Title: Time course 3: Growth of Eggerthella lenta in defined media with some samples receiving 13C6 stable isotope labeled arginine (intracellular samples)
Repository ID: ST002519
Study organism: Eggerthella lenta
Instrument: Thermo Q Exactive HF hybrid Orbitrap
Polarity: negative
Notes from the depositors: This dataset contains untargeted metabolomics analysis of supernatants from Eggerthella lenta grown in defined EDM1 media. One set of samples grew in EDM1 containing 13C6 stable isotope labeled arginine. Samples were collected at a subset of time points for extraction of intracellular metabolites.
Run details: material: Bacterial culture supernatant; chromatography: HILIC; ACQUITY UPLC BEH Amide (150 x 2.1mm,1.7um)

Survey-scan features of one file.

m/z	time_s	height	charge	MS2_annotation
121.9045	406	2.9e5	-
115.9207	407	7.9e6	-
144.9234	407	6.2e6	1
203.0827	407	8.1e5	1
116.9209	407	8.1e5	1
101.9338	407	7.7e5	-
145.9236	407	7.2e5	-
231.9317	407	6.3e5	-
112.9856	407	6.2e5	-
99.9258	407	4.1e5	-
98.9392	407	3.7e5	-
113.9262	407	3.4e5	-
137.8918	407	3.2e5	-
142.9289	407	2.9e5	-
117.9191	407	2.2e5	-
287.0441	408	8.4e5	1
263.9970	408	4.2e5	-
248.0331	409	4.5e5	1
164.0717	410	4.5e6	1	C9H11NO2 [M-H]-
128.9871	410	5.2e5	-
128.9315	411	7.7e5	-
118.9307	412	4.4e5	-
128.9595	413	8.3e7	1
296.8823	413	6.9e6	1
212.9210	413	3.7e6	1
380.8438	413	3.2e6	1
464.8053	413	1.1e6	1
548.7669	413	6.0e5	1
91.0037	414	2.4e6	-
214.0488	416	2.4e5	1
130.0873	417	6.9e6	1
131.0906	417	4.5e5	1
406.1046	417	2.7e5	1
132.0124	419	3.5e5	1
99.9258	425	2.9e5	-
116.9285	426	1.6e6	-
101.9338	426	7.1e5	-
98.9392	426	3.5e5	1
180.0667	427	3.6e5	1
61.9883	427	2.9e5	-
230.0127	427	2.3e6	-
406.1047	427	1.4e6	1
186.0228	427	1.2e6	1
360.0992	427	1.0e6	1
112.9857	427	7.9e5	-
213.0099	427	7.0e5	-
113.9263	427	6.3e5	-
99.9259	427	5.6e5	1
275.0100	427	4.8e5	-
142.9290	427	2.4e5	-
321.0154	427	2.4e5	1
117.9191	428	3.2e5	-
100.9336	430	8.2e6	-
101.9338	430	8.7e5	-
112.9857	430	5.0e5	-
98.9392	430	4.3e5	-
116.9285	432	2.5e6	-
91.0037	432	2.4e6	-
113.9263	432	5.9e5	-
145.9236	435	8.1e5	-
235.9262	435	2.8e5	-
190.9285	435	2.8e5	-
91.0037	438	2.2e6	-
134.8947	438	1.9e6	-
136.8917	438	6.1e5	-
135.8948	438	2.2e5	1
116.9285	439	3.7e6	1
101.9338	439	1.3e6	1
113.9263	439	6.9e5	-
99.9258	439	5.2e5	-
115.9207	440	1.3e7	-
100.9336	440	1.1e7	-
116.9209	440	1.5e6	-
155.0099	440	1.0e6	1	C5H3N2O4-
111.0200	440	6.3e5	1
98.9392	440	6.0e5	-
102.9320	440	3.0e5	-
117.9286	440	4.4e5	1
231.9317	441	1.6e6	-
61.9883	441	7.4e5	-
247.9691	441	6.5e5	-
99.9258	441	4.9e5	-
230.9663	441	4.0e5	-
187.9419	441	3.0e5	-
203.9792	441	2.9e5	-
160.0615	442	4.5e5	1	C6H11NO4 [M-H]-
148.0438	442	4.3e5	1
145.9236	444	1.0e6	1
113.9263	444	6.7e5	-
117.9191	444	3.7e5	-
144.9234	444	8.5e6	1
91.0037	444	2.1e6	-
142.9290	444	4.4e5	-
213.8799	445	2.4e5	-
99.9258	449	3.9e5	1
144.9234	449	7.0e6	-
194.9059	454	6.4e5	-
99.9258	454	3.4e5	-
146.9659	454	2.3e5	-
61.9883	454	8.7e5	-
91.0037	455	2.1e6	-
248.0541	458	3.0e5	1
112.9857	460	8.6e6	1
91.0037	460	2.0e6	-
248.9606	460	8.7e5	1
316.9480	460	8.0e5	1
384.9356	460	5.3e5	1
452.9231	460	4.0e5	1
520.9105	460	2.4e5	1
215.9970	461	8.5e5	-
180.9731	461	4.5e5	1
260.9942	461	4.3e5	1
172.0072	461	3.7e5	1
116.0717	462	2.8e6	1
376.0577	462	8.7e5	1
330.0522	462	7.5e5	1
378.0734	462	6.1e5	1
332.0679	462	5.7e5	1
114.0560	462	3.5e5	1
445.1157	463	6.4e5	1
447.1317	463	2.8e5	1
374.0421	463	2.5e5	1
103.9203	463	2.4e5	-
116.9285	467	1.7e6	-
175.0724	467	1.1e6	1	C6H11N2O4-
132.0666	467	4.3e5	1	C5H10NO3-
130.0873	467	4.2e5	-
147.0299	467	3.8e5	1
257.9951	468	2.9e5	1
173.9262	469	8.8e5	-
134.8946	469	2.2e5	-
91.0037	469	2.8e6	-
61.9883	469	1.0e6	-
89.0245	469	2.4e5	-
175.0183	470	1.4e6	1
101.9338	474	3.6e5	-
116.9285	474	2.0e6	-
130.0874	474	4.3e5	-
194.9059	474	3.4e5	-
113.9263	474	3.1e5	-
199.9694	477	2.8e5	-
91.0037	477	2.5e6	-
105.0194	479	2.6e5	-	C3H5O4-
146.9660	479	9.3e5	-
101.9338	479	3.2e5	-
144.9235	482	2.8e6	-
99.9259	482	3.4e5	-
146.9660	486	1.2e6	-
134.8947	486	5.9e5	-
190.9285	486	3.6e5	-
146.9386	486	2.2e5	-
116.9286	491	2.2e6	-
105.0193	491	1.8e6	1	C3H5O4-
175.0724	491	1.4e6	1	C6H11N2O4-
290.0208	491	1.0e6	-
147.0299	491	7.7e5	1	2-Hydroxyglutaric acid, C5H8O5 [M-H]-
200.9735	491	5.2e5	-
337.0342	491	4.4e5	1
149.0455	491	4.0e5	1
132.0666	491	3.4e5	-
173.9863	491	2.9e5	-
118.0509	491	1.4e8	1
119.0542	491	6.2e6	1
74.0248	491	3.6e6	1
186.0384	491	9.6e5	1
72.0091	491	7.1e5	-
302.0213	491	6.0e5	1
237.1093	491	5.1e5	-
217.9761	491	4.7e5	-
155.9758	491	4.1e5	-
409.0791	491	3.1e5	1
118.4130	491	2.4e5	-
259.0912	492	1.8e6	1
240.0208	492	2.5e5	-
275.0653	492	2.5e5	-
61.9883	493	1.9e6	-
258.9790	493	1.6e6	-
130.0873	493	4.6e5	-
176.0096	493	2.2e5	-
91.0037	493	3.0e6	-
100.9337	493	1.6e6	-
231.9317	495	1.1e7	-
187.9419	495	2.2e6	-
232.9314	495	1.1e6	1
203.0286	495	8.8e5	1
229.9373	495	6.1e5	-
233.9301	495	2.4e5	-
119.0543	497	4.5e5	-
194.9059	498	2.5e5	-
130.0874	500	4.3e5	-
173.0932	500	1.1e6	1
116.9210	501	2.8e5	-
325.0172	505	8.0e5	1	C9H13N2O7S2-
134.8947	505	2.8e5	-
115.9208	506	2.6e6	-
61.9883	506	1.1e6	-
116.9210	506	2.9e5	1
146.9660	508	1.3e6	-
61.9883	509	1.3e6	-
164.0388	510	2.3e5	-
145.0619	511	6.0e6	1
213.0494	511	3.4e5	1
216.1103	511	3.0e5	1	C7H14N5O3-
313.1132	511	2.7e5	-
230.0395	511	2.5e5	-
167.9795	514	6.6e5	1	C3H6NO3S2-
104.0353	515	5.6e7	1	C3H6NO3-
175.0183	515	2.9e6	1
343.9950	515	2.1e6	1
105.0386	515	1.9e6	-
74.0248	515	1.4e6	1
217.0637	515	4.1e5	1
209.0780	515	3.8e5	-
273.9900	515	3.7e5	-
72.0091	515	3.1e5	-
309.0029	515	3.0e5	1
147.0299	515	2.9e5	1
203.9604	515	2.3e5	-
91.0037	516	2.7e6	-
231.0599	516	1.6e6	1
172.0228	516	5.3e5	1
261.9895	516	4.5e5	-
130.0873	516	3.9e5	-
96.9697	516	2.6e5	-
61.9883	517	2.0e6	-
244.9634	517	1.1e6	-
116.9285	517	1.8e6	-
61.9883	518	1.7e6	-
189.0129	518	8.3e5	1
186.9579	518	3.7e5	-
146.9660	521	1.5e6	-
61.9883	521	1.3e6	-
116.9209	522	2.2e5	1
61.9883	522	1.2e6	-
146.0459	522	4.6e5	1	C5H8NO4-
173.9262	523	5.0e5	-
91.0037	524	2.9e6	-
135.0299	524	1.4e6	-	Threonic acid, C4H8O5 [M-H]-
132.0797	525	7.7e5	-
131.0826	526	9.9e7	1
349.1843	526	5.0e7	1	C12H25N6O6-
132.0859	526	5.3e6	1
175.0855	526	2.4e6	1
157.0618	526	1.4e6	1	C6H9N2O3-
87.2965	526	5.2e5	-
87.2982	526	3.5e5	-
230.0239	526	2.4e5	-
132.9234	526	2.4e5	-
114.0560	526	2.3e5	-
174.0883	527	2.3e8	1
220.0940	527	3.1e5	-
274.0137	527	5.3e5	1
173.4436	527	3.7e5	-
174.7367	527	3.7e5	-
212.0133	528	4.7e5	-
131.0568	528	4.1e5	-
116.0717	529	2.5e5	-
231.9317	530	4.0e6	-
135.0299	530	1.3e6	-	Threonic acid, C4H8O5 [M-H]-
100.9337	530	1.3e6	-
117.0193	530	8.7e5	-
232.9314	530	4.5e5	-
130.0873	530	3.9e5	-
361.0222	530	3.2e5	1
165.0405	530	3.2e5	-	C5H9O6-
91.0037	530	3.0e6	-
237.0842	530	8.9e5	1
371.1662	530	8.2e5	1	C12H24N6NaO6-
91.0037	533	2.9e6	-
61.9883	533	9.1e5	-
187.9419	533	7.3e5	1
173.9262	533	6.7e5	-
242.0760	537	2.8e5	1
61.9883	541	1.1e6	-
130.0873	542	3.8e5	-
61.9883	544	1.1e6	-
115.9207	545	1.9e6	-
116.9285	545	1.3e6	-
61.9883	547	1.2e6	-
350.0489	547	6.1e5	1
190.9285	547	2.7e5	-
112.9857	548	8.6e5	-
116.9210	549	2.2e5	-
146.9660	550	9.7e5	-
61.9883	550	1.3e6	-
96.9695	551	2.8e6	-
130.0873	551	3.4e5	-	C6H12NO2-
272.0655	551	2.8e5	-
314.9056	552	3.1e5	-
237.8977	552	2.7e5	-
196.8949	553	3.8e6	-
178.8843	553	3.5e5	-
78.9591	553	4.4e6	-
98.9738	553	3.3e5	-
96.9696	554	4.2e7	-
176.9359	554	5.4e6	-
91.0037	554	3.0e6	-
142.9751	554	6.0e5	-
194.9465	556	1.9e7	1
292.9236	556	9.1e6	1
78.9591	556	4.6e6	-
390.9006	556	1.8e6	-
96.9657	556	2.5e5	-
96.9524	557	7.2e5	-
488.8776	557	5.0e5	-
412.8826	557	4.6e5	-
197.8950	557	4.1e5	1
96.9605	557	2.7e5	-
508.9947	557	2.7e5	-
96.9511	560	2.3e5	-
130.0873	561	3.2e5	-	C6H12NO2-
100.9336	562	2.5e5	-
231.9317	564	1.4e6	-
252.0392	564	4.2e5	1	C6H11N3O6P-
118.0510	564	3.8e5	-
187.9418	564	2.5e5	-
217.0578	565	2.6e5	-
309.1318	565	3.7e5	-
154.0622	566	1.5e7	1	histidine, C6H9N3O2 [M-H]-
131.0826	566	5.4e6	1
271.0814	566	1.2e6	1
174.1014	566	9.8e5	1
156.0779	566	6.5e5	1
445.1933	566	3.5e5	1
173.1043	566	6.8e7	1	C6H13N4O2-
96.9696	566	7.6e6	-
347.2162	566	1.7e6	1	C12H27N8O4-
393.2219	566	7.1e5	1	C13H29N8O6-
567.3337	566	4.2e5	1
130.0873	566	3.6e5	-	C6H12NO2-
219.1099	566	3.6e5	-
619.3054	566	3.5e5	1
521.3282	566	2.9e5	1
100.9336	567	5.6e5	-
252.0392	570	2.2e5	-
61.9883	571	1.2e6	-
231.9317	571	1.5e6	-
187.9418	571	2.9e5	-
91.0037	572	2.7e6	-
165.0404	572	4.2e5	-
194.9465	573	1.4e6	-
135.0299	573	1.3e6	1	Threonic acid, C4H8O5 [M-H]-
78.9591	573	6.9e5	-
176.9359	573	4.7e5	-
292.9236	573	3.0e5	-
96.9697	574	6.2e6	-
174.0884	574	7.2e5	1
145.0983	574	5.2e5	1
132.0666	574	2.8e5	1	C5H10NO3-
131.0826	574	7.3e6	1	C5H11N2O2-
61.9883	576	8.6e5	-
78.9591	576	6.2e5	-
318.0162	576	4.0e5	1
216.9285	576	3.1e5	-
130.0873	577	3.1e5	-	C6H12NO2-
280.0432	579	2.2e6	1	C8H14N3O4S2-
378.0203	579	2.7e5	1
91.0037	579	2.7e6	-
116.9285	579	1.4e6	-
61.9883	581	1.2e6	-
91.0037	583	2.4e6	-
357.0434	583	3.3e5	1	C10H17N2O8S2-
61.9883	586	1.3e6	-
196.8949	588	7.6e5	-
61.9883	588	1.3e6	-
112.9373	588	7.3e5	-
96.9696	592	2.2e6	-
239.0166	594	2.3e7	1
336.9938	594	1.1e6	1
120.0124	594	8.2e5	-
479.0408	594	3.7e5	1
338.9418	594	3.2e5	-
151.9844	594	2.4e5	-
96.9598	594	1.7e6	-
336.9841	595	8.1e5	1
595.0361	595	2.8e5	1
91.0037	596	2.9e6	-
100.9336	596	9.7e5	-
96.9601	596	3.3e7	1
194.9275	596	2.1e7	1
130.0873	596	3.3e5	-	C6H12NO2-
195.9269	596	3.0e5	-
97.9595	596	2.5e5	-
89.0245	596	2.2e5	-
259.8395	597	1.7e6	-
196.8854	598	5.4e5	-
216.9095	598	4.7e5	-
231.9317	598	3.0e6	-
187.9419	598	5.9e5	-
78.9591	598	2.2e5	-
96.9696	599	1.9e6	-
61.9883	600	1.3e6	-
194.9365	600	5.5e5	-
232.9315	600	3.0e5	1
98.9560	600	3.6e5	-
196.8949	603	5.4e5	-
311.0016	605	1.5e6	1
61.9883	605	1.3e6	-
61.9883	609	1.2e6	-
144.9235	610	7.1e5	-
